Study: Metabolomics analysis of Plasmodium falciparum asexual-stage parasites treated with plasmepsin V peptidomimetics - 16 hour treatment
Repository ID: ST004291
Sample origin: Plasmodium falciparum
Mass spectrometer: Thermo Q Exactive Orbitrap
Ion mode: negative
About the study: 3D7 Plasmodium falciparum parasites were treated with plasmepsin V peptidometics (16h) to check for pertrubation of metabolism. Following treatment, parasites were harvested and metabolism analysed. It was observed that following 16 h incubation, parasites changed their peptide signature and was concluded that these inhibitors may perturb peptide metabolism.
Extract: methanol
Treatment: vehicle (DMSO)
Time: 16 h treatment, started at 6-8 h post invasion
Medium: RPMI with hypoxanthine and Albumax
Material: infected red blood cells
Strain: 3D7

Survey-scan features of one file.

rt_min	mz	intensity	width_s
30.87	420.878	8.0e4	7
30.87	979.346	8.0e4	41
30.87	686.781	7.6e4	24
30.87	853.756	5.9e4	13
30.89	125.900	8.3e4	4
30.89	633.299	7.6e4	9
30.89	188.911	6.7e4	17
30.91	758.781	1.0e5	10
30.91	972.684	6.6e4	25
30.92	122.977	7.5e4	14
30.94	817.398	7.5e4	5
30.94	803.068	6.4e4	5
30.94	789.784	6.0e4	5
30.95	758.769	7.8e4	9
30.98	221.154	6.4e4	5
30.98	811.764	6.3e4	12
31.00	122.958	8.4e4	12
31.00	122.982	6.4e4	5
31.00	1107.298	5.8e4	7
31.02	188.907	7.6e4	7
31.02	100.973	5.8e4	10
31.03	855.728	1.0e5	6
31.03	739.762	8.3e4	26
31.03	727.780	7.7e4	4
31.03	898.210	7.3e4	17
31.03	909.712	5.9e4	6
31.05	730.782	1.1e5	4
31.05	1071.979	7.3e4	10
31.05	719.097	7.1e4	21
31.07	188.954	7.8e4	28
31.08	705.799	9.7e4	18
31.08	719.764	8.5e4	7
31.10	746.756	8.7e4	20
31.11	228.908	9.7e4	29
31.11	100.979	7.5e4	23
31.11	504.860	7.4e4	12
31.16	119.050	8.1e4	11
31.16	853.752	7.6e4	5
31.16	845.231	7.0e4	18
31.16	485.853	6.7e4	7
31.16	100.993	5.8e4	10
31.18	944.027	1.7e5	5
31.19	100.997	9.7e4	7
31.19	122.951	6.7e4	5
31.19	188.916	6.5e4	7
31.24	495.841	1.2e5	5
31.24	772.247	9.1e4	20
31.24	1056.654	8.8e4	17
31.24	686.781	6.8e4	6
31.26	652.815	1.1e5	11
31.26	122.958	8.2e4	18
31.27	979.345	8.1e4	9
31.29	1001.332	9.6e4	5
31.31	747.790	8.6e4	17
31.31	188.910	7.7e4	4
31.31	817.401	7.5e4	6
31.31	188.962	6.6e4	24
31.31	842.764	6.1e4	11
31.32	928.719	8.0e4	7
31.32	906.738	6.6e4	10
31.34	792.744	8.9e4	5
31.34	767.749	6.3e4	16
31.35	652.789	8.8e4	7
31.37	961.694	5.8e4	5
31.39	130.087	8.0e4	4
31.39	235.170	7.2e4	5
31.39	789.784	6.8e4	7
31.39	992.691	6.8e4	16
31.40	666.281	1.2e5	13
31.40	1116.640	5.9e4	7
31.42	853.756	9.6e4	8
31.42	325.904	6.9e4	12
31.42	188.967	6.7e4	8
31.42	188.906	6.0e4	4
31.43	648.118	8.7e4	6
31.43	898.209	6.8e4	7
31.43	783.464	6.3e4	18
31.45	931.193	6.4e4	9
31.47	966.013	1.2e5	42
31.47	895.370	1.1e5	17
31.47	1085.312	8.3e4	6
31.48	663.807	1.1e5	21
31.48	100.974	7.0e4	7
31.48	228.894	6.7e4	6
31.48	817.401	6.2e4	12
31.50	842.766	6.4e4	4
31.51	704.107	7.2e4	8
31.51	898.712	7.1e4	5
31.51	772.748	7.0e4	4
31.51	527.331	6.7e4	4
31.51	932.696	6.2e4	8
31.53	122.977	8.5e4	9
31.53	878.212	6.4e4	13
31.55	661.452	1.1e5	8
31.55	557.843	7.1e4	7
31.56	716.791	1.0e5	6
31.56	758.778	9.9e4	26
31.56	746.756	9.1e4	10
31.56	702.793	6.9e4	10
31.58	780.760	1.2e5	19
31.58	732.430	9.2e4	14
31.58	1120.632	6.5e4	29
31.58	188.962	6.2e4	11
31.58	652.790	6.1e4	8
31.58	790.075	5.8e4	6
31.59	652.817	9.2e4	15
31.59	754.419	8.2e4	15
31.59	100.979	7.6e4	16
31.61	580.314	9.3e4	9
31.61	560.317	9.1e4	18
31.61	864.725	6.7e4	12
31.63	684.109	6.6e4	12
31.64	769.772	1.0e5	9
31.66	630.835	7.3e4	5
31.66	284.268	7.1e4	9
31.67	122.977	8.0e4	5
31.67	122.951	6.0e4	8
31.67	860.384	5.8e4	18
31.69	188.906	1.1e5	13
31.69	228.889	7.5e4	12
31.69	820.781	7.0e4	9
31.71	738.111	6.6e4	8
31.74	228.908	1.0e5	17
31.74	420.877	8.8e4	10
31.75	719.097	6.9e4	13
31.75	760.097	6.6e4	8
31.75	898.209	6.2e4	7
31.75	228.913	5.8e4	6
31.79	866.718	1.3e5	11
31.79	724.776	7.1e4	4
31.79	752.770	6.6e4	14
31.79	844.080	6.0e4	10
31.80	100.996	7.0e4	6
31.82	906.733	6.7e4	7
31.82	233.155	5.9e4	6
31.83	772.747	1.1e5	5
31.83	100.993	6.4e4	14
31.85	739.264	1.1e5	7
31.87	919.701	6.4e4	8
31.88	91.639	7.9e4	44
31.91	961.695	6.8e4	8
31.91	1120.629	6.3e4	4
31.96	599.833	8.3e4	6
